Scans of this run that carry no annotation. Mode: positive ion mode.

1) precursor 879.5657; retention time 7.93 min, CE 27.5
Strong (above 25% of base peak) | 91.9544; 91.9478; 696.5058; 86.0968; 146.9821; 640.9654
Weak (below 25%) | 732.5964; 623.7376; 599.9202; 311.0427; 150.0874; 69.0485

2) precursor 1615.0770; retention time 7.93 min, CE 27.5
Strong (above 25% of base peak) | 184.0739
Weak (below 25%) | 621.4854; 1352.8650; 524.2324; 651.1019; 413.0239; 138.8775; 117.8789

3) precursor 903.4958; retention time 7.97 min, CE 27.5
Strong (above 25% of base peak) | 286.9912
Weak (below 25%) | 903.4930; 91.9527; 305.0025; 287.0237; 268.9808; 328.0205; 485.2050; 722.8718; 673.0322; 274.1093; 235.2407; 400.7701; 550.3885; 431.2589; 89.0604; 274.3344; 125.9066

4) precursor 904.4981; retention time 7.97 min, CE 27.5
Strong (above 25% of base peak) | 286.9911; 91.9527
Weak (below 25%) | 904.4946; 599.5007; 287.9937; 313.2744; 305.9822; 679.2252; 620.9916; 497.2567; 667.8574; 318.2782; 133.1044

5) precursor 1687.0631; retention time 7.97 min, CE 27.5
Strong (above 25% of base peak) | 621.4896; 622.4941; 146.9816; 645.4885; 746.4871; 1661.2389; 745.4875; 599.5068; 1070.7440; 652.1329; 1070.2418; 660.9525
Weak (below 25%) | 600.5038; 325.1971; 184.0735; 174.9821; 156.5252; 176.3011

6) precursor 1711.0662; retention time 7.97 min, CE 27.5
Strong (above 25% of base peak) | 621.4897; 146.9825; 745.4930; 804.5635; 599.5089
Weak (below 25%) | 645.4965; 1053.6372; 258.3115; 337.8404; 332.1628; 313.7638; 277.7143; 223.4467; 320.0910; 130.5224; 169.7711; 150.2205; 125.7049

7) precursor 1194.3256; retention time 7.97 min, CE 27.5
Strong (above 25% of base peak) | 91.9512; 621.4835; 146.9821; 804.5568; 86.0970; 619.4728
Weak (below 25%) | 580.3568; 745.4793; 288.1636; 432.4863; 389.1629; 181.0834

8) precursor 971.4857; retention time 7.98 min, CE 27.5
Strong (above 25% of base peak) | 286.9912; 903.4937; 91.9535
Weak (below 25%) | 764.3604; 611.5289; 836.4705; 775.1575; 91.0567

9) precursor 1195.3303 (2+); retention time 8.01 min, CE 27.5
Strong (above 25% of base peak) | 621.4871; 804.5550; 745.4811; 622.4916
Weak (below 25%) | 805.5598; 746.4844; 599.5051; 600.5110; 623.4946; 2171.0540; 198.0908; 1172.7804; 932.1824; 1070.4767; 430.2177; 618.0479; 325.2697; 269.6702

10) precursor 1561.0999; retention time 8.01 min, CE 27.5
Strong (above 25% of base peak) | 146.9824; 595.4706; 621.4890; 622.4923; 745.4768; 596.4733; 599.5028
Weak (below 25%) | 573.4861; 720.4682; 779.5411; 1460.4808; 600.5110; 1219.4347; 808.7716; 184.0739; 823.4293; 383.3436; 392.5193

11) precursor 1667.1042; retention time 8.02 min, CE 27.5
Strong (above 25% of base peak) | 184.0740
Weak (below 25%) | 621.4905; 124.9999; 428.8518; 146.9817; 568.1789; 1014.8389; 623.7282; 404.2863; 601.3432; 218.5223; 157.3250; 141.7085

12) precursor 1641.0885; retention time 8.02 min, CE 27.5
Strong (above 25% of base peak) | 184.0740
Weak (below 25%) | 621.4875; 622.4937; 1050.3032; 855.9537; 649.6686; 1278.3984; 605.2973; 1023.0685; 424.4504; 473.2513; 626.9604; 363.3253; 146.9822; 386.6256; 178.2637; 306.1569; 258.7755

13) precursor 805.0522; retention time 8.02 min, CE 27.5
Strong (above 25% of base peak) | 146.9823; 621.4874; 86.0967
Weak (below 25%) | 599.5048; 622.4916; 91.9511; 184.0739; 745.4791; 465.2380; 95.0859; 81.0701; 600.5055; 746.4839; 188.0087; 263.2383; 109.1016; 502.3287; 67.0548

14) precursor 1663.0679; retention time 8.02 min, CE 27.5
Strong (above 25% of base peak) | 621.4873; 146.9821; 745.4887; 184.0742; 507.7742; 599.5068; 507.8436; 804.5559; 645.4897
Weak (below 25%) | 472.0209; 1047.8894; 696.5179; 639.1397; 1392.9102; 739.9832; 295.6627; 440.3775; 368.3460

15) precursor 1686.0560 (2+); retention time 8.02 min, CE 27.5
Strong (above 25% of base peak) | 621.4888; 804.5543; 745.4872; 805.5599; 622.4898; 1766.1451; 2337.7646
Weak (below 25%) | 595.4726; 1769.9369; 557.8141; 491.0081; 631.3633; 420.5622; 410.4305; 289.5842; 266.8331

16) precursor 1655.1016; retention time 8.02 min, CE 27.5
Strong (above 25% of base peak) | 621.4864; 146.9816; 745.4864; 622.4963; 804.5553
Weak (below 25%) | 746.4905; 805.5627; 765.1768; 599.5155; 798.7162; 322.3553

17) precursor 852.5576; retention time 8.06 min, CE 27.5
Strong (above 25% of base peak) | 91.9523; 669.4843; 146.9827; 184.0744; 86.0969
Weak (below 25%) | 652.9415; 299.7379; 291.7174; 136.0783; 80.0575

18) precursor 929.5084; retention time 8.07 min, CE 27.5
Strong (above 25% of base peak) | 286.9910
Weak (below 25%) | 91.9524; 305.0019; 354.9723; 168.1466; 463.2237; 626.8002; 902.3625; 564.8351; 134.9633

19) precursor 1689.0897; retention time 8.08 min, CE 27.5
Strong (above 25% of base peak) | 621.4879; 146.9817; 622.4907; 745.4772; 746.4938; 804.5632
Weak (below 25%) | 646.4904; 184.0739; 518.4027; 182.8289; 291.3870; 204.1659; 235.8835; 224.6354; 266.0613; 214.5745; 157.5353; 166.2046

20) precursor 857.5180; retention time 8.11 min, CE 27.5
Strong (above 25% of base peak) | 184.0741
Weak (below 25%) | 283.0199; 185.0775; 86.0967; 575.5063; 125.0004; 60.0813

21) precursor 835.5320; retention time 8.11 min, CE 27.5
Strong (above 25% of base peak) | 184.0742
Weak (below 25%) | 185.0779; 186.0786; 91.9539; 91.9478; 86.0968; 575.5049; 313.2745; 484.9581

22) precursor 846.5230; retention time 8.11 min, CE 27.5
Strong (above 25% of base peak) | 146.9823; 595.4713; 86.0968; 719.4601
Weak (below 25%) | 573.4875; 91.9540; 184.0741; 778.5300; 464.2749; 254.0169; 70.8930

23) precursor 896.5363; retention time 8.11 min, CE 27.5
Strong (above 25% of base peak) | 645.4879; 146.9825; 86.0969
Weak (below 25%) | 769.4772; 91.9525; 383.0175; 207.7940; 329.8029

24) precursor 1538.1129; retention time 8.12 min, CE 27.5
Strong (above 25% of base peak) | 184.0739
Weak (below 25%) | 621.4863; 1032.3511; 171.6139; 196.5214; 118.3879; 126.1119

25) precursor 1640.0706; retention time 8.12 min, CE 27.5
Strong (above 25% of base peak) | 621.4883; 622.4948; 184.0735; 146.9820; 1588.4304; 439.4983; 1298.0913; 771.3413; 389.9077

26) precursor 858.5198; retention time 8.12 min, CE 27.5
Strong (above 25% of base peak) | 184.0741
Weak (below 25%) | 283.0199; 185.0777; 186.0785; 86.0969; 607.4677; 284.0249; 91.9536; 576.5063; 146.9826; 184.0983; 95.0857; 349.2031; 585.4996; 288.3336; 104.1078; 265.0105; 87.1000

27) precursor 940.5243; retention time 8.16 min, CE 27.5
Strong (above 25% of base peak) | 146.9823; 621.4865; 91.9492; 745.4836; 599.5041; 804.5485; 86.0968
Weak (below 25%) | 91.9551; 727.0771; 573.7369; 287.8360; 269.8137

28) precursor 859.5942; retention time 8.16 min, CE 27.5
Strong (above 25% of base peak) | 184.0740; 185.0780; 283.0202
Weak (below 25%) | 186.0792; 91.9486; 86.0968; 91.9544; 402.3651; 350.2014; 755.5744; 481.1388; 99.8803; 779.4935; 146.9428; 111.1187

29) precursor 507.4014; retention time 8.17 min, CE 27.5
Strong (above 25% of base peak) | 507.4044
Weak (below 25%) | 91.9537; 91.9474; 135.8188; 77.0202; 250.2545; 314.6683; 159.8022; 253.9191; 241.9508; 212.1046

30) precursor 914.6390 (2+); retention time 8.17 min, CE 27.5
Strong (above 25% of base peak) | 309.2796
Weak (below 25%) | 595.4698; 621.4897; 778.5411; 914.6423; 668.1306; 146.9815; 929.8003; 927.0632; 436.9325; 719.4741; 646.4940; 546.9983; 249.2598; 277.5300; 133.0862; 213.3496; 303.4807

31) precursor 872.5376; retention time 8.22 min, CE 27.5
Strong (above 25% of base peak) | 621.4873; 146.9824; 745.4821; 86.0968
Weak (below 25%) | 804.5517; 599.5070; 91.9545; 621.3879; 465.2394; 91.9485; 69.0536; 677.1241; 164.1130; 464.0969

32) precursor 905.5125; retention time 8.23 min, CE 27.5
Strong (above 25% of base peak) | 286.9914; 905.5112
Weak (below 25%) | 91.9542; 286.9619; 91.9482; 89.0599; 575.6624; 546.3256; 305.0006; 194.9263; 395.2802; 71.9733; 490.5542; 379.6778; 85.9456; 67.0481

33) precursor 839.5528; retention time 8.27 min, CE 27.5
Strong (above 25% of base peak) | 91.9544; 91.9479; 146.9822; 656.5132; 776.3343; 552.8834; 119.9198; 453.5057
Weak (below 25%) | 131.0164; 92.8857; 77.1014

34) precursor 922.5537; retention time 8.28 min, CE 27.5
Strong (above 25% of base peak) | 671.5026; 146.9824; 91.9510; 86.0966
Weak (below 25%) | 795.4891; 613.8655; 336.1796; 246.2063

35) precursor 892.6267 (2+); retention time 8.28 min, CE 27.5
Strong (above 25% of base peak) | 309.2800
Weak (below 25%) | 1481.7557; 1127.3002; 133.0859; 689.8339; 433.8458; 410.3152; 481.0723; 271.0137; 243.9950; 294.9877; 200.6731; 175.6238; 226.7738; 158.8068

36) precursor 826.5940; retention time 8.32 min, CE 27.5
Strong (above 25% of base peak) | 184.0739
Weak (below 25%) | 91.9537; 86.0966; 607.1028; 312.7250; 583.4681; 125.0003

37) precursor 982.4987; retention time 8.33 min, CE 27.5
Strong (above 25% of base peak) | 91.9527; 595.4700; 719.4589; 146.9825; 778.5430; 86.0967; 812.3655; 425.8429

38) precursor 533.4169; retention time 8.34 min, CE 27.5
Strong (above 25% of base peak) | 533.4178; 91.9493; 288.9707; 500.2951; 459.7750; 343.6649; 315.3306; 507.5480; 185.1615; 290.9915; 152.1725; 77.9201; 51.0501; 53.0131

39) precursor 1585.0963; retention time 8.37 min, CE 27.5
Strong (above 25% of base peak) | 645.4864; 646.4905; 595.4705; 146.9824; 596.4755; 719.4625
Weak (below 25%) | 769.4849; 770.4843; 778.5434; 829.5595; 779.5372; 720.4764; 828.5632; 198.0888; 623.5096; 184.0736; 574.4903; 573.4943

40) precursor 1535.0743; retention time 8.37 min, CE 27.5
Strong (above 25% of base peak) | 184.0739; 146.9825; 645.4824; 543.4963; 667.4887; 595.4630; 779.5408
Weak (below 25%) | 663.6254; 105.8757; 596.4773; 317.7464; 268.4884; 653.4584; 178.5511; 190.7842; 217.1129; 127.7670

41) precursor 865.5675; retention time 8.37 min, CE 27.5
Strong (above 25% of base peak) | 184.0746; 91.9492; 439.2456
Weak (below 25%) | 828.0856; 560.6113; 200.1151; 371.1302; 240.8618

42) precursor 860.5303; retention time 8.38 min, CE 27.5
Strong (above 25% of base peak) | 91.9515; 184.0739; 609.4852; 146.9822; 185.0781
Weak (below 25%) | 595.4659; 562.8412; 196.8773; 176.9357; 61.9787

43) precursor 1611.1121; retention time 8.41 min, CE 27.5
Strong (above 25% of base peak) | 184.0740; 645.4868; 646.4911
Weak (below 25%) | 146.9823; 621.4872; 769.4784; 770.4896; 622.4955; 647.4968; 828.5582; 595.4747; 745.4793; 198.0903; 623.5136; 746.4937; 829.5502; 596.4826; 1598.8015

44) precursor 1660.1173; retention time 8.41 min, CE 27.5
Strong (above 25% of base peak) | 645.4902; 671.5009; 769.4850; 146.9821; 795.5013
Weak (below 25%) | 828.5439; 646.4916; 829.5682; 1318.9202; 859.5620; 1643.3771; 615.3484; 747.8976; 674.4269; 646.7891; 329.4603; 445.0281; 170.3444

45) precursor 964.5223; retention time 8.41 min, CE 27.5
Strong (above 25% of base peak) | 645.4855; 91.9528; 769.4661
Weak (below 25%) | 647.0952; 745.4828; 146.9831; 326.0821; 558.0497; 115.9324; 353.1465

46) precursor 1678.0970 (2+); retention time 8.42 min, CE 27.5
Strong (above 25% of base peak) | 645.4897; 646.4924; 769.4833; 828.5574; 829.5576
Weak (below 25%) | 803.2968; 1435.3276; 460.0761; 285.9344; 428.0066

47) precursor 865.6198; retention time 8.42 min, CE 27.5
Strong (above 25% of base peak) | 184.0745; 91.9532; 270.2424; 701.3469; 614.4813; 565.9816; 74.0683
Weak (below 25%) | 65.9826

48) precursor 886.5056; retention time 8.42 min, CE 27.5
Strong (above 25% of base peak) | 91.9520; 645.4925; 146.9826; 525.2680; 786.0367; 146.9592

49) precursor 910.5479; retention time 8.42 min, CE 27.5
Strong (above 25% of base peak) | 91.9499; 645.4837; 146.9823; 769.4685; 323.0510
Weak (below 25%) | 238.9014; 121.1555; 146.1200; 106.9613

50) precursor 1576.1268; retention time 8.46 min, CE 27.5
Strong (above 25% of base peak) | 184.0740
Weak (below 25%) | 806.5722; 542.4979; 1393.7296; 1374.4004; 1101.2784; 1035.5314; 125.0001; 533.7051; 645.4874; 358.8542; 272.4980; 195.7573; 230.1344; 146.9813; 114.1585

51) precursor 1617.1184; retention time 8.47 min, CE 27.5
Strong (above 25% of base peak) | 184.0739; 645.4886
Weak (below 25%) | 185.0775; 542.4934; 769.4805; 666.4884; 186.0784; 828.5558; 146.9823; 646.4937; 770.4868; 725.5667; 829.5698; 198.0891; 623.5099; 125.0002; 1315.9357; 187.0834

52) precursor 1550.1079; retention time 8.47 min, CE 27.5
Strong (above 25% of base peak) | 184.0738
Weak (below 25%) | 848.1131; 124.9997; 645.4832; 1253.2828; 485.3089; 649.6234; 160.6472; 125.9358; 148.5698

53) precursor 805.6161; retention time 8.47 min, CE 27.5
Strong (above 25% of base peak) | 184.0740
Weak (below 25%) | 86.0967; 91.9498; 125.0002; 104.1070

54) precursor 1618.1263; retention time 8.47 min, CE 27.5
Strong (above 25% of base peak) | 184.0739; 645.4877; 646.4930; 769.4816; 542.4938; 666.4882; 770.4870; 543.4974; 146.9817
Weak (below 25%) | 185.0772; 828.5584; 667.4859; 186.0780; 829.5555; 725.5588; 647.4998; 1328.8011; 726.5592

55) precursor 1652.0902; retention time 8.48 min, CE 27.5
Strong (above 25% of base peak) | 645.4892; 829.5560; 646.4955; 769.4758; 770.4920; 542.4943; 666.4852; 624.5101; 828.5637; 184.0731; 725.5486; 1068.5452; 867.6463
Weak (below 25%) | 388.9865; 146.9813; 214.2390

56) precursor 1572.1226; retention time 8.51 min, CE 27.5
Strong (above 25% of base peak) | 184.0739; 645.4875
Weak (below 25%) | 542.4910; 666.4870; 146.9816; 646.4937; 769.4850; 725.5674; 550.3322; 828.5617; 543.4933; 770.4791; 829.5475; 124.9998; 198.0890; 1384.2856; 478.3260; 806.5685

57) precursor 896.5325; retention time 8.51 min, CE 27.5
Strong (above 25% of base peak) | 645.4872; 146.9822; 769.4822
Weak (below 25%) | 86.0966; 91.9521; 828.5548; 623.5035; 513.2363; 574.1235; 353.1598; 689.3682; 99.9692

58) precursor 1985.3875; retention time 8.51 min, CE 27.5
Strong (above 25% of base peak) | 645.4879; 542.4906; 769.4890; 666.4868; 828.5545
Weak (below 25%) | 146.9818; 184.0738; 829.5544; 623.5074; 646.4953; 725.5573; 198.0893; 622.4757; 920.0969; 662.7996; 513.2336; 550.5580; 473.5713

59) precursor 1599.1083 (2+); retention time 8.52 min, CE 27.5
Strong (above 25% of base peak) | 645.4869; 666.4825; 725.5579; 769.4844; 828.5530; 542.4890; 829.5611; 646.4960
Weak (below 25%) | 770.4774; 609.4863; 1957.5625; 654.1575; 1724.3717; 671.5076; 763.6053; 561.7681; 418.3310; 323.9153

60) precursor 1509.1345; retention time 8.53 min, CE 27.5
Strong (above 25% of base peak) | 184.0739
Weak (below 25%) | 185.0775; 125.0002; 104.1072; 198.0901

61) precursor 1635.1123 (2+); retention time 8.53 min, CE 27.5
Strong (above 25% of base peak) | 645.4876; 769.4805; 646.4907; 828.5538; 829.5576; 770.4836
Weak (below 25%) | 623.5059; 624.5081; 513.2384; 830.5631; 647.4979; 771.4913; 1635.1130

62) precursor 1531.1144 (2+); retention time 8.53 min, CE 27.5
Strong (above 25% of base peak) | 666.4858; 542.4922; 725.5588; 645.4875; 828.5542; 769.4800
Weak (below 25%) | 623.5064; 542.4073; 667.4891; 645.3781; 542.5774; 520.5123; 726.5637; 543.4951; 2905.3528; 2420.9863; 542.4243; 636.9492

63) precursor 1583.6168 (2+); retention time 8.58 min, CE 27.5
Strong (above 25% of base peak) | 645.4877; 828.5546; 769.4804; 666.4852; 542.4913; 725.5627; 646.4911
Weak (below 25%) | 829.5533; 543.4987; 623.5063; 770.4842; 667.4884; 726.5617; 1120.9644; 1367.7212; 866.7249; 643.8572; 244.1418

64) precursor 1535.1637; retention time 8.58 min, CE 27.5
Strong (above 25% of base peak) | 184.0739
Weak (below 25%) | 146.9821; 645.4899; 646.4910; 769.4797; 669.4485; 545.4521; 770.4760; 125.0004; 546.4572; 729.5215; 198.0896; 828.5457; 542.4941; 523.4744; 543.4922; 670.4489; 832.5845

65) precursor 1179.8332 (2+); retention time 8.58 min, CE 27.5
Strong (above 25% of base peak) | 645.4882; 542.4930; 666.4872; 769.4781; 828.5538; 725.5587; 646.4921
Weak (below 25%) | 667.4827; 543.4979; 770.4871; 726.5632; 623.5099; 829.5602; 701.5662; 513.2324; 1370.2083; 1438.8838; 198.0892

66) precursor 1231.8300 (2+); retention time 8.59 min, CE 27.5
Strong (above 25% of base peak) | 645.4876; 769.4807; 828.5536
Weak (below 25%) | 646.4916; 770.4834; 829.5551; 623.5057; 513.2387; 667.4829; 577.5670; 466.6958; 262.0498; 282.6709; 188.1196; 195.2818; 168.7414

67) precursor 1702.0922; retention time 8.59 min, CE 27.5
Strong (above 25% of base peak) | 645.4872; 769.4756
Weak (below 25%) | 828.5583; 646.4928; 146.9822; 623.5068; 507.4034; 618.6553; 463.7571; 671.4925; 357.1340; 342.5323; 425.9214; 161.5617; 263.6490

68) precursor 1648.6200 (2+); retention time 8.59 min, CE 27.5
Strong (above 25% of base peak) | 645.4872; 769.4814; 646.4922; 828.5554; 671.5016; 829.5579; 770.4875
Weak (below 25%) | 795.4970; 854.5670; 855.5750; 672.5090; 647.4999; 623.5069; 796.5064; 542.4891; 577.5611; 1636.0731; 399.4423

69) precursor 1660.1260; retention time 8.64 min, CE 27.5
Strong (above 25% of base peak) | 645.4874; 671.5037; 672.5081; 646.4904; 146.9823; 795.4965; 769.4815
Weak (below 25%) | 796.5035; 770.4802; 854.5675; 828.5554; 829.5631; 855.5715; 649.5241; 577.5669; 623.5067; 198.0896; 624.5104

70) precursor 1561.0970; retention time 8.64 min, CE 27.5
Strong (above 25% of base peak) | 146.9822; 645.4901; 184.0736; 646.4930; 671.5098; 672.5130; 571.4741; 754.5386
Weak (below 25%) | 696.4708; 695.4705; 572.4752; 770.4828; 769.4813; 755.5529; 545.4561; 701.5551; 623.5150; 829.5477

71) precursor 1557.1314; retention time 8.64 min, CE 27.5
Strong (above 25% of base peak) | 542.4924; 666.4880; 671.5024; 725.5623
Weak (below 25%) | 184.0735; 795.4986; 854.5746; 146.9818; 577.5660; 646.4910; 406.5501; 598.0676; 364.7426; 259.4954; 302.5802; 224.3094; 155.3321; 168.7325

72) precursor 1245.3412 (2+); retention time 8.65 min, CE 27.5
Strong (above 25% of base peak) | 645.4874; 646.4872; 671.5023; 769.4791; 672.5068; 828.5635; 795.4971; 770.4833
Weak (below 25%) | 854.5736; 829.5521; 577.5660; 701.5529; 796.5029; 578.5681; 760.6333; 855.5789; 2142.5281; 702.5565

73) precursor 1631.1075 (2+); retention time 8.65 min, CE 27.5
Strong (above 25% of base peak) | 645.4867; 646.4948; 666.4918; 1502.1818; 829.5588; 577.5604; 671.4988; 722.8872; 1178.4808; 672.5180; 408.2480; 262.5318

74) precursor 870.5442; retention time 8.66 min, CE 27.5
Strong (above 25% of base peak) | 162.9568; 91.9529; 86.0967; 91.9472
Weak (below 25%) | 811.4578; 309.2790; 279.0148; 184.0743; 258.0643; 529.3328

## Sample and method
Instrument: Thermo Q Exactive Orbitrap
Run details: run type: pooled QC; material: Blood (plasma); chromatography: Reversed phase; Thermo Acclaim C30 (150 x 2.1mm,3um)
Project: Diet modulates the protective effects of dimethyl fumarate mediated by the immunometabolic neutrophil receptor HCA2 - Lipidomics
